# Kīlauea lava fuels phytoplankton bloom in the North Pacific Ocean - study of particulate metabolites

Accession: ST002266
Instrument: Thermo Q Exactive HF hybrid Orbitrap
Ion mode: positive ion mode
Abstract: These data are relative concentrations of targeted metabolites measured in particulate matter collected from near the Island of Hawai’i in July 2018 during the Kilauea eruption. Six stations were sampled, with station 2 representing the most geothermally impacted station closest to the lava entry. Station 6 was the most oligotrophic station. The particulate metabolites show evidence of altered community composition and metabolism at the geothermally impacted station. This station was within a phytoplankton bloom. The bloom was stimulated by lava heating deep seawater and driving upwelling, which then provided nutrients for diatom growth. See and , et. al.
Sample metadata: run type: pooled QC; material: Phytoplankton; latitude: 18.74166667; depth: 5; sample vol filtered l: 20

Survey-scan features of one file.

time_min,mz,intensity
7.96,244.1908,6.7e5
7.96,198.1853,7.9e4
7.96,102.0916,6.8e4
7.96,266.1727,6.2e4
7.96,114.0174,3.7e4
7.96,180.1746,4.1e4
7.96,99.0141,3.3e4
7.97,94.5460,1.3e5
7.98,358.1747,3.2e4
7.98,214.0693,3.1e4
7.99,95.0496,2.0e5
7.99,156.9906,1.9e5
7.99,335.2216,3.2e4
7.99,111.0206,4.5e5
7.99,102.0916,6.7e4
8.00,188.5633,1.8e5
8.00,231.1591,4.6e4
8.02,111.0205,5.2e5
8.02,95.0496,2.0e5
8.03,102.0275,9.9e4
8.03,122.5384,5.1e4
8.03,144.9704,4.6e4
8.03,139.0073,3.9e4
8.04,149.0233,3.1e5
8.04,337.8568,3.1e4
8.04,222.6288,5.7e4
8.05,111.0206,5.2e5
8.05,94.5463,1.3e5
8.05,141.9835,5.6e4
8.05,197.0201,5.3e4
8.05,188.5634,1.9e5
8.05,715.0638,3.2e4
8.06,156.9906,2.1e5
8.06,167.5484,7.2e4
8.06,120.0238,5.8e4
8.06,169.0087,6.1e4
8.07,111.5222,5.5e4
8.07,195.1016,4.6e4
8.07,198.0172,3.3e4
8.09,197.0198,4.6e4
